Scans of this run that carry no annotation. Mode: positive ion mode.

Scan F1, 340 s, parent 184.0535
182.0542 42
179.0454 51
170.0433 100
161.0370 80
159.9673 14
155.0614 10
152.0323 19
131.0622 9
127.0536 8
105.0344 37

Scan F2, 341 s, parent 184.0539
182.0548 14
180.0161 9
179.0450 16
174.9729 20
170.0419 100
161.0364 45
159.9706 19
152.0334 18
105.0329 16
97.9687 12

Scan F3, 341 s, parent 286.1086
286.1097 100
275.0786 63
273.0718 25
266.0734 37
258.0744 23
257.0698 39
243.0520 27
242.0443 34
228.0623 16
196.1135 33

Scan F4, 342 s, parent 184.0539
184.0521 19
179.0497 22
170.0412 100
168.0579 12
163.9697 10
161.0402 71
152.0354 13
141.9555 11
133.0419 12
131.9735 14

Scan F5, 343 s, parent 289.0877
287.1128 10
275.0771 91
275.0318 6
273.0632 12
266.0739 100
257.0686 13
251.0682 15
229.0872 43
211.0785 7
175.0403 8

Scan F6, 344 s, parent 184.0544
182.0411 15
179.0478 35
173.0444 32
170.0448 100
166.0808 14
161.0358 72
159.9692 28
155.0874 17
152.0307 19
133.0430 18

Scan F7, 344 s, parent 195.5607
193.0596 46
184.0523 19
182.0507 9
181.0899 16
179.0461 41
170.0424 100
161.0371 66
152.0306 19
143.0263 12
142.0510 9

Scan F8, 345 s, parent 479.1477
477.1892 73
380.1093 8
371.1064 11
292.0964 7
270.0862 6
269.0827 28
266.0682 7
257.0702 7
252.0723 12
251.0690 100

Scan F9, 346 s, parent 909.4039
456.2109 27
455.2064 100
437.2005 8
428.2147 12
427.2123 31
411.2157 12
409.1967 14
361.2322 11
259.1005 13
161.0600 15

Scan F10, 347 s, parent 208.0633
208.0636 72
200.0438 12
199.0784 17
194.0540 86
188.0489 15
185.0468 100
167.0371 10
161.0168 16
143.9997 10
127.0564 10

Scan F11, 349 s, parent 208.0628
208.0634 100
206.0614 31
194.0959 42
185.2172 33
185.0497 91
184.0853 31
167.0062 27
161.0261 38
152.0116 34
141.0683 28

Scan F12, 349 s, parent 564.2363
324.1549 9
307.1516 19
306.1477 100
299.0896 9
284.1647 12
281.0791 30
266.1544 12
259.0977 11
196.1116 27
181.0887 18

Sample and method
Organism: Citrus sinensis
Mass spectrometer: maXis 4G
Preparation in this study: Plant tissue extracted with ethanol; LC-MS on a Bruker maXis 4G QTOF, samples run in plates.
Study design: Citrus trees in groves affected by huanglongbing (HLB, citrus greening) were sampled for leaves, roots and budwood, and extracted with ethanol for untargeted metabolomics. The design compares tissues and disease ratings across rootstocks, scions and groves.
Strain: Hamlin
Material: Roots
Hlb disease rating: 3
Genotype: rootstock: Swingle
Project: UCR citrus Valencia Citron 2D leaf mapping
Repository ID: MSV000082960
